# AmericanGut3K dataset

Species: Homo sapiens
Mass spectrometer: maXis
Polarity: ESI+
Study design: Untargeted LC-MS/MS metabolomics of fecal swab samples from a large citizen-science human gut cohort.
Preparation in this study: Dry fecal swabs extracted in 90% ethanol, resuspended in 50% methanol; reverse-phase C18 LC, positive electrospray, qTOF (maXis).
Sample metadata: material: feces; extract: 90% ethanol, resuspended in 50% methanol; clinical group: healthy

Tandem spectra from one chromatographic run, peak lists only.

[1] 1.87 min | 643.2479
145.0471   3, 203.0889   2, 221.1042   3, 223.1018   2, 330.1055   2, 331.1063   3, 405.1340   6, 423.1502   8, 424.1406   3, 425.1518   3, 463.1893   2, 487.0775   3, 599.2705   2, 643.2422   100

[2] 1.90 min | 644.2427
221.1046   10, 222.1021   20, 303.1067   10, 307.0280   9, 363.1237   12, 393.2267   11, 405.1414   9, 423.1468   33, 425.1607   11, 463.1761   9, 520.6675   9, 583.2227   9, 641.2522   12, 644.2437   100

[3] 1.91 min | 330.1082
152.0422   13, 179.0159   24, 191.0687   13, 215.1229   13, 217.0053   13, 223.0376   27, 232.0662   17, 240.0719   31, 249.0779   17, 301.1018   15, 312.0919   16, 317.2256   12, 321.1047   19, 330.1060   100

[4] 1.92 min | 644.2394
85.0284   6, 240.0789   11, 363.1225   9, 393.0876   7, 407.0440   6, 423.1479   25, 424.1527   7, 435.0817   9, 463.1765   18, 464.1783   6, 583.2305   7, 625.2437   7, 642.2379   8, 644.2462   100

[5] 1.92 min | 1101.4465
85.0278   6, 222.1108   6, 393.1664   5, 423.1381   6, 441.1935   5, 481.1952   15, 483.1955   5, 621.2669   9, 643.1628   8, 643.2429   100, 644.2446   29, 644.4263   7, 645.2402   16, 1044.3702   5

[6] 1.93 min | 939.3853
126.0689   5, 143.0732   9, 241.0344   4, 279.1455   7, 280.1413   6, 400.9353   5, 480.4656   5, 481.0848   4, 481.1915   100, 482.1935   31, 483.1861   11, 643.2233   9, 661.2014   4, 749.0512   5

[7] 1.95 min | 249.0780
115.0393   10, 130.9999   10, 134.0920   10, 138.0360   15, 139.0853   14, 140.0383   12, 142.9998   11, 155.1212   11, 168.0547   27, 177.0706   24, 181.0410   11, 219.0736   42, 240.0741   16, 249.0807   100

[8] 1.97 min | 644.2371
145.0086   33, 252.1027   24, 330.1105   25, 377.1122   39, 423.1504   32, 424.1438   31, 463.1780   100, 464.1974   26, 511.1320   23, 523.1965   77, 583.2256   22, 625.2215   39, 625.2559   34, 641.2318   31

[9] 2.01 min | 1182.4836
143.0730   58, 155.0677   20, 185.0826   20, 203.0913   84, 220.0620   15, 221.1005   100, 383.1514   52, 481.1865   16, 482.1920   16, 545.2165   26, 643.2335   34, 765.3043   50, 766.3191   15, 823.3372   17

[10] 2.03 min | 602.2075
85.0298   20, 97.0264   17, 127.0403   14, 143.0722   38, 155.0714   18, 203.0920   41, 220.0655   14, 221.1017   36, 301.0891   21, 402.1335   27, 411.1342   14, 583.1573   12, 585.2127   11, 602.2117   100

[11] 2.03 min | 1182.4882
143.0711   80, 163.0599   17, 185.0814   41, 203.0923   37, 204.0960   16, 221.1037   100, 325.1118   31, 383.1552   40, 384.1531   17, 441.1962   22, 481.1910   19, 603.2496   28, 783.3228   17, 787.2902   15

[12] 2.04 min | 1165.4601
117.0554   9, 127.0405   7, 143.0701   74, 163.0573   11, 185.0819   14, 203.0916   76, 221.1024   100, 325.1114   8, 383.1558   63, 384.1592   12, 441.1967   10, 545.2105   19, 603.2534   24, 765.3011   25

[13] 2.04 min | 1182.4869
143.0725   100, 185.0811   17, 203.0911   77, 221.1010   99, 325.1101   16, 383.1525   59, 441.2072   14, 545.2025   19, 603.2545   30, 765.3053   27, 805.2868   10, 927.3514   12, 945.4152   10, 1165.4760   13

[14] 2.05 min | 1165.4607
143.0706   100, 144.0724   12, 145.0497   13, 185.0807   17, 203.0912   78, 204.0955   13, 221.1020   73, 222.1039   13, 325.1154   12, 383.1573   54, 384.1561   10, 545.2075   30, 603.2455   15, 765.2974   21

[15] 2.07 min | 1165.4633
143.0704   64, 145.0497   11, 163.0603   11, 203.0917   56, 204.0961   9, 221.1019   100, 325.1094   10, 383.1528   69, 384.1623   9, 441.1954   11, 545.2059   30, 546.2128   9, 603.2501   25, 765.3065   20

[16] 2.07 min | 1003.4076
113.0596   12, 127.0372   16, 143.0713   100, 145.0478   17, 155.0696   10, 185.0783   21, 203.0921   80, 204.0897   10, 221.1030   78, 279.1433   24, 383.1547   32, 384.1599   10, 441.1972   25, 643.2418   11

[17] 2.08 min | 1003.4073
97.0281   8, 127.0400   10, 143.0704   78, 185.0814   26, 203.0914   69, 221.1011   100, 222.1062   12, 279.1423   16, 325.1153   8, 383.1542   53, 384.1577   10, 441.1960   37, 603.2512   23, 604.2515   8

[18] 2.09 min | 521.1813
97.0275   10, 104.0455   8, 145.0514   9, 173.0369   8, 220.0562   10, 240.0781   18, 249.0865   18, 277.0618   11, 301.1031   8, 319.0477   9, 321.1013   42, 330.1017   10, 481.1244   9, 521.1849   100

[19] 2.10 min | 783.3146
85.0270   15, 111.0440   27, 113.0590   17, 143.0690   51, 145.0493   11, 155.0694   10, 185.0808   47, 203.0919   55, 221.1024   91, 347.1329   10, 383.1546   100, 384.1590   9, 441.1960   32, 603.1941   10

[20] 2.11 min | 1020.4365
97.0277   17, 143.0701   100, 144.0747   11, 155.0750   9, 185.0803   12, 203.0926   60, 204.0968   9, 221.1024   88, 279.1394   9, 383.1559   55, 441.1982   17, 442.2022   8, 603.2521   24, 604.2553   10

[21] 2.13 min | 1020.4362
127.0399   16, 143.0698   73, 145.0512   9, 185.0803   14, 203.0912   65, 221.1028   100, 383.1554   57, 384.1508   12, 441.1990   25, 545.2174   11, 603.2529   27, 604.2591   9, 643.2465   14, 765.2968   9

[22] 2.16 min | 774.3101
97.0310   18, 127.0404   8, 143.0704   91, 145.0509   23, 173.0893   7, 185.0794   8, 203.0906   66, 204.0942   11, 221.1037   100, 222.1034   8, 237.2568   9, 325.1100   12, 383.1526   19, 441.1984   9

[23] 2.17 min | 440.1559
143.0700   11, 173.0294   9, 183.0013   15, 185.0805   9, 203.0915   15, 217.0376   23, 240.0802   8, 249.0859   18, 259.0445   11, 300.0975   13, 321.1104   26, 330.1114   15, 331.1174   8, 440.1578   100

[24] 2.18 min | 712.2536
85.0287   18, 127.0373   24, 143.0710   100, 203.0891   51, 220.0582   17, 221.1012   57, 238.1258   39, 243.0721   15, 259.0503   25, 301.0837   15, 321.0956   29, 512.1734   50, 521.1872   18, 712.2505   92

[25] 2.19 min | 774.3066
85.0281   20, 97.0277   27, 143.0691   100, 145.0475   16, 163.0571   13, 185.0830   17, 203.0909   64, 221.1022   85, 279.1511   9, 325.1105   10, 383.1557   40, 384.1618   11, 480.1444   10, 771.3171   9

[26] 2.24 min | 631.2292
143.0713   20, 175.0309   11, 200.9937   10, 203.0915   31, 221.1036   23, 231.0751   13, 243.0857   14, 275.0654   9, 321.0617   10, 321.1062   31, 350.1241   15, 431.1488   11, 440.1668   11, 631.2308   100

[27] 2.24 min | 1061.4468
113.0607   29, 127.0386   15, 143.0701   100, 145.0492   22, 155.0700   16, 185.0820   51, 186.0905   12, 203.0909   73, 221.1049   57, 279.1439   59, 383.1557   37, 441.1899   35, 442.1995   14, 499.2352   11

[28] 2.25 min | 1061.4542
97.0282   13, 143.0707   90, 185.0817   29, 203.0912   75, 204.0908   20, 221.1044   66, 222.1046   14, 279.1435   100, 280.1467   17, 383.1550   52, 441.1965   58, 499.2362   24, 603.2463   20, 661.2903   17

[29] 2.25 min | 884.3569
97.0291   14, 113.0583   13, 127.0400   14, 143.0717   100, 144.0712   11, 145.0499   20, 185.0809   21, 203.0905   69, 221.1012   100, 222.1052   21, 279.1425   24, 383.1526   43, 384.1613   12, 441.1977   20

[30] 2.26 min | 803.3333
85.0294   9, 127.0421   12, 143.0699   100, 145.0502   8, 185.0842   21, 203.0903   38, 221.1033   42, 222.1054   11, 279.1455   20, 325.1153   15, 383.1570   25, 384.1503   11, 441.1877   16, 442.1995   9

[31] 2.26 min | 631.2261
97.0297   9, 113.0641   10, 127.0399   11, 143.0721   21, 157.0524   9, 167.0730   8, 203.0887   17, 221.1002   10, 240.0742   18, 270.0964   11, 320.0712   10, 321.1013   43, 420.4514   8, 631.2257   100

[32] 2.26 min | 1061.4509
97.0295   15, 143.0707   83, 155.0699   15, 185.0805   46, 203.0908   99, 221.1028   100, 222.1023   15, 279.1444   79, 383.1533   44, 384.1576   17, 441.1989   77, 442.1971   21, 499.2360   15, 661.2899   14

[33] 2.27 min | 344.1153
89.0603   8, 144.0089   7, 160.0736   7, 181.0861   21, 188.0885   9, 196.0467   8, 204.0191   8, 205.0868   14, 207.0103   8, 221.1070   11, 237.0563   100, 238.0628   24, 314.1071   8, 326.1066   36

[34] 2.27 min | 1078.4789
113.0647   17, 143.0699   100, 185.0812   60, 186.0834   15, 203.0908   83, 204.0922   15, 221.1009   64, 279.1421   44, 383.1572   34, 441.1964   41, 545.2083   16, 603.2407   24, 661.2901   20, 881.3898   26

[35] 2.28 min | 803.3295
113.0569   9, 127.0752   11, 143.0711   100, 145.0474   22, 185.0820   16, 203.0909   54, 221.1027   97, 222.1085   11, 279.1436   19, 383.1505   45, 385.1089   9, 441.2000   30, 545.2023   10, 603.2578   8

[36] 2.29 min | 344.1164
102.0881   9, 111.0457   6, 123.1152   6, 175.0775   10, 190.0626   6, 204.0236   6, 205.0959   5, 206.0884   6, 207.0085   8, 225.0531   15, 237.0566   100, 238.0612   8, 283.1321   8, 326.1022   6

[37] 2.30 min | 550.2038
87.0418   7, 127.0311   8, 203.0954   9, 240.0764   10, 244.0054   8, 247.0826   8, 259.0575   13, 301.0909   8, 303.1610   8, 359.1340   16, 413.6785   8, 440.6514   10, 492.1720   9, 550.2039   100

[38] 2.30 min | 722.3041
85.0265   17, 97.0300   28, 113.0623   11, 117.0545   12, 127.0767   12, 143.0701   100, 159.0682   12, 185.0808   19, 186.0849   11, 203.0915   65, 221.1026   81, 279.1536   17, 383.1510   16, 441.1983   17

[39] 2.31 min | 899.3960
113.0588   31, 127.0370   26, 143.0713   100, 144.0767   15, 145.0537   17, 185.0794   39, 203.0940   100, 221.1033   56, 222.1076   14, 261.1349   17, 279.1452   83, 280.1501   17, 383.1544   25, 441.1968   16

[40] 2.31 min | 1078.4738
127.0384   15, 143.0685   68, 145.0510   13, 185.0831   28, 203.0917   100, 221.1021   98, 279.1419   19, 325.1127   13, 383.1544   39, 384.1592   12, 441.1996   32, 442.1951   17, 603.2506   21, 662.3018   14

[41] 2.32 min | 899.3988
113.0600   8, 127.0401   8, 143.0723   100, 155.0685   13, 185.0834   28, 186.0820   13, 203.0918   70, 221.1010   42, 222.1031   11, 279.1436   77, 280.1495   26, 383.1574   10, 441.1958   38, 499.2383   15

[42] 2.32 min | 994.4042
143.0701   100, 145.0501   16, 185.0830   26, 203.0871   40, 221.1021   46, 222.1034   9, 279.1456   16, 280.1454   9, 383.1567   25, 441.1940   24, 442.1930   11, 546.2271   11, 603.2518   15, 661.2983   10

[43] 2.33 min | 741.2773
143.0711   56, 145.0513   19, 177.0790   10, 203.0932   37, 221.1043   13, 238.1276   15, 256.1358   13, 277.0552   11, 325.1168   12, 411.1351   20, 420.2623   12, 437.1054   9, 711.7770   10, 741.2852   100

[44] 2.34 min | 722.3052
85.0290   12, 97.0281   18, 117.0528   9, 127.0380   7, 143.0716   100, 155.0695   16, 185.0803   16, 203.0901   47, 204.0907   8, 221.1034   54, 279.1445   15, 383.1553   35, 442.2012   8, 604.2441   7

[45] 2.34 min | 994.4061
85.0265   13, 97.0295   26, 127.0406   19, 143.0703   100, 144.0714   18, 145.0508   15, 185.0811   51, 203.0914   53, 221.1008   73, 222.1067   17, 279.1411   22, 383.1541   28, 441.2098   19, 499.2330   13

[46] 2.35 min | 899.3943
113.0617   7, 143.0698   60, 144.0750   14, 155.0726   7, 161.0811   16, 185.0786   29, 203.0917   46, 221.1022   47, 222.1047   9, 279.1436   100, 280.1405   7, 383.1554   20, 441.1953   33, 499.2386   8

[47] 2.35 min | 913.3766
97.0305   13, 127.0386   18, 143.0702   100, 155.0713   12, 161.0822   12, 185.0799   33, 203.0911   58, 204.0927   11, 221.1017   58, 279.1420   20, 383.1543   15, 384.1602   14, 441.2031   30, 442.2019   13

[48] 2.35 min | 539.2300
127.0793   6, 137.0484   5, 143.0736   12, 161.0783   5, 179.0532   5, 216.0239   4, 221.1032   5, 268.9815   5, 301.1301   7, 319.1051   5, 330.1616   5, 423.1535   4, 521.1931   6, 539.2317   100

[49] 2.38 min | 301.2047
89.0603   29, 133.0855   29, 177.1131   15, 239.1469   3, 283.1752   100, 284.1787   14, 285.1807   6

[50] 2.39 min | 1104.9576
143.0697   100, 145.0500   12, 163.0651   11, 185.0794   31, 203.0920   55, 221.1016   67, 222.1033   15, 280.1451   10, 383.1556   18, 384.1685   12, 603.2574   15, 707.2814   10, 824.3353   12, 985.4164   17

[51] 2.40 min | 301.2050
89.0598   29, 133.0858   29, 177.1124   12, 195.1226   4, 239.1492   4, 283.1747   100, 284.1786   18

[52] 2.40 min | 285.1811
89.0597   100, 90.0644   16, 91.0671   8, 133.0852   81, 134.0884   24, 135.0917   11, 177.1156   10, 178.1162   11, 182.0802   6, 202.1044   9, 239.1433   12, 282.0405   6, 283.1725   60, 285.1787   14

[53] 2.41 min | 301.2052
89.0597   26, 133.0858   23, 177.1120   12, 283.1752   100, 284.1787   14, 285.1801   3

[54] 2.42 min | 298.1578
89.0599   34, 103.0386   4, 133.0856   28, 177.1111   16, 195.1228   4, 283.1757   100

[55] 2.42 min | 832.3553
97.0283   21, 101.0572   18, 143.0707   100, 173.0801   26, 185.0794   30, 203.0909   52, 221.1003   90, 222.1113   27, 279.1402   41, 383.1585   47, 384.1598   14, 441.1954   37, 603.2490   19, 661.7769   15

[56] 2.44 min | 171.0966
82.0663   4, 102.9699   4, 108.0828   7, 110.0595   5, 111.0659   5, 112.0797   6, 117.0551   4, 124.0912   4, 124.1136   4, 146.0602   5, 148.0176   7, 153.0532   4, 161.0752   5, 171.0959   100

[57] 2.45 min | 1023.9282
143.0697   92, 145.0325   10, 161.0763   11, 185.0802   34, 203.0905   68, 221.1021   100, 222.1073   10, 279.1440   24, 383.1575   21, 391.0022   9, 603.2372   22, 661.2133   9, 722.3118   10, 884.3131   11

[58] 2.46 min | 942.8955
97.0297   27, 143.0664   56, 145.0485   23, 177.0704   12, 203.0935   48, 221.1038   100, 349.0164   10, 383.1522   32, 441.1993   35, 653.1622   12, 658.5884   11, 660.7560   12, 661.2825   15, 811.1317   10

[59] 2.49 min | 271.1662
83.0512   6, 116.0674   6, 119.0499   7, 153.0674   7, 154.0885   20, 200.9354   10, 207.0449   6, 212.2137   6, 214.0797   5, 235.1300   5, 248.0095   7, 255.1285   6, 257.1341   5, 271.1670   100

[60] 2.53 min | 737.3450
87.0463   13, 97.0314   11, 113.0601   11, 133.0992   11, 143.0711   100, 155.0712   19, 185.0856   14, 279.1452   25, 313.1478   14, 337.1908   21, 338.1844   22, 452.1158   15, 503.3998   14, 661.1393   12

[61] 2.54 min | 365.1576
121.0651   3, 124.0749   3, 130.0580   4, 176.0519   3, 185.1265   6, 186.0958   4, 199.1736   3, 251.1512   3, 305.1583   13, 317.6648   4, 352.2138   3, 363.0980   7, 363.1625   100, 365.1564   47

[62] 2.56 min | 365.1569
297.6747   4, 305.1578   20, 363.1624   100, 365.1595   19

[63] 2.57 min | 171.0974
89.9376   11, 91.0574   5, 96.0817   7, 100.9902   8, 124.9544   6, 125.0809   7, 126.9745   11, 134.0965   7, 148.0196   7, 150.0751   9, 153.0859   8, 160.0749   5, 161.0790   7, 171.0973   100

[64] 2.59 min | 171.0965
84.0828   7, 88.0144   8, 99.0655   7, 108.0796   9, 110.0786   10, 111.0791   8, 115.0529   26, 135.0733   12, 142.0692   6, 148.9968   9, 152.0719   5, 158.0597   7, 160.0768   13, 171.0984   100

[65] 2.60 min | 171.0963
86.0208   6, 115.0508   5, 115.1449   5, 116.9881   4, 125.9668   4, 127.9635   5, 130.0052   9, 134.0960   6, 137.1185   6, 138.0422   5, 138.0936   4, 156.0800   6, 160.0806   7, 171.0968   100

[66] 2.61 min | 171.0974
80.0499   4, 102.9747   3, 106.0616   3, 112.0745   3, 117.0551   3, 119.0841   4, 130.0067   6, 131.0680   3, 138.0553   4, 147.9748   3, 159.0654   5, 162.0855   3, 167.0741   4, 171.0973   100

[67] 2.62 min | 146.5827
86.0961   80, 118.0719   67, 128.9530   41, 129.1440   100, 132.0028   59

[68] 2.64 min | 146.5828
86.0912   29, 98.0595   47, 103.0315   47, 117.9946   58, 118.9574   32, 120.0208   26, 128.0506   76, 133.0683   100

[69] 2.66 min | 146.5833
84.0784   35, 97.0084   21, 116.0544   16, 128.0503   100, 130.0101   23, 133.0675   24

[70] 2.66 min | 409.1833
179.0815   6, 200.9720   6, 208.1017   5, 235.1409   6, 249.0289   5, 286.1506   5, 290.0485   6, 351.0775   9, 384.1822   6, 387.1103   6, 389.1541   5, 394.1566   5, 407.1886   72, 409.1837   100

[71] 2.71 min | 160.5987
86.0975   100, 105.8512   22, 114.1273   46, 115.1337   31, 126.8732   33, 133.0680   31, 142.1611   22, 143.0681   74, 144.0719   39, 146.8428   25, 147.0854   50, 148.1665   23, 150.0533   43, 151.0196   86

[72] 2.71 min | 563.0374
292.1557   3, 293.0132   100, 294.0150   11, 295.0078   12

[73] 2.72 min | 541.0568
108.0426   4, 116.0301   3, 156.0117   44, 157.0156   3, 269.1363   5, 271.0316   100, 272.0339   12, 273.0249   10

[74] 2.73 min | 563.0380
156.0107   5, 292.1548   3, 293.0138   100, 294.0143   20, 295.0084   16, 311.0269   4

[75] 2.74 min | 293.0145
156.0138   6, 167.0700   6, 173.0991   9, 179.0358   16, 180.0392   7, 193.1419   13, 199.0638   5, 199.9595   6, 224.0795   8, 238.1435   8, 247.1001   11, 254.0790   7, 291.1728   8, 293.0147   100

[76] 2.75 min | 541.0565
156.0126   43, 187.0793   3, 271.0313   100, 272.0315   19, 273.0273   7, 274.0322   4, 293.0132   3, 538.3511   4, 538.8102   3

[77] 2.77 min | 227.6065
126.9648   30, 139.0528   35, 145.0198   49, 160.0585   40, 161.0662   93, 173.0748   27, 174.0801   45, 183.0757   43, 186.9540   45, 189.0397   56, 196.0882   38, 205.0956   99, 207.0546   100, 214.0533   33

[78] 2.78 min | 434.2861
89.0599   31, 133.0859   34, 177.1118   20, 221.1380   6, 371.2295   3, 415.2538   100, 416.2572   24, 417.2604   5, 432.2802   33

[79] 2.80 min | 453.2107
393.2106   12, 451.2146   100, 453.2148   12

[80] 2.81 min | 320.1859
136.0766   5, 142.1602   29, 164.0267   6, 164.0717   5, 166.0262   8, 179.0373   16, 191.0384   5, 193.0323   6, 238.8943   6, 247.0990   100, 248.1033   16, 249.0948   21, 318.0688   5, 320.1874   81

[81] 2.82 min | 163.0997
78.9944   4, 102.9712   4, 115.0525   7, 116.9714   5, 117.0579   6, 119.9494   5, 128.0528   7, 139.9851   9, 141.9737   5, 149.1249   5, 158.9639   3, 159.9703   6, 160.0773   4, 163.0989   100

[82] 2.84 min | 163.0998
79.9912   9, 80.0489   11, 114.1272   7, 117.0580   7, 125.9672   9, 131.0344   9, 139.9829   8, 143.0759   10, 144.0634   8, 147.1201   8, 159.0688   8, 160.0765   7, 161.0796   11, 163.1004   100

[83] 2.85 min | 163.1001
82.0668   7, 117.0539   8, 122.0947   7, 123.0407   5, 126.9564   5, 141.0218   6, 146.0508   6, 148.9790   5, 151.0497   8, 155.0773   6, 160.0734   22, 161.0788   7, 163.0998   100

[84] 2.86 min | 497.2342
83.0217   5, 168.0027   5, 175.0263   5, 223.0764   5, 266.1022   6, 323.0490   6, 332.1893   6, 370.1827   6, 399.1764   6, 451.7593   5, 468.1942   6, 494.2842   6, 495.2410   43, 497.2331   100

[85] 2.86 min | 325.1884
88.0474   9, 102.0536   7, 115.0732   7, 164.0465   7, 196.0942   7, 197.1187   8, 229.0824   7, 234.1760   8, 254.1370   8, 272.0842   8, 287.2746   7, 307.1746   22, 323.1963   7, 325.1900   100

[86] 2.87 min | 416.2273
84.0816   4, 103.0389   5, 123.1179   15, 144.0679   5, 145.0468   9, 159.0663   19, 168.0917   5, 202.1010   5, 216.1239   31, 217.1277   12, 242.1487   6, 327.1805   6, 414.2259   5, 416.2294   100

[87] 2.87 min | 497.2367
120.0791   3, 196.0862   3, 206.0825   3, 241.9633   3, 248.8514   3, 251.0762   3, 267.1657   3, 326.8577   3, 438.2079   4, 452.7089   3, 494.2835   6, 495.1444   4, 495.2431   52, 497.2367   100

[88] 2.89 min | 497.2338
437.2357   12, 438.2483   5, 495.1872   6, 495.2422   100, 497.2386   44

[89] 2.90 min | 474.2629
89.0598   42, 133.0857   43, 177.1116   18, 221.1373   6, 265.1644   3, 415.2519   3, 459.2805   100, 460.2820   14

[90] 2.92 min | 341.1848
87.0467   6, 89.0583   7, 105.0332   5, 110.0944   6, 136.1109   12, 173.0869   7, 196.0471   5, 206.0807   5, 270.7871   6, 293.0171   6, 331.2258   6, 334.1429   5, 339.2033   8, 341.1872   100

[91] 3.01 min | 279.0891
115.0528   3, 132.0858   4, 144.0663   4, 165.0598   3, 168.9908   5, 179.0361   55, 180.0421   6, 181.0399   5, 225.0859   3, 238.9076   3, 263.2350   3, 264.1599   3, 274.1839   4, 279.0883   100
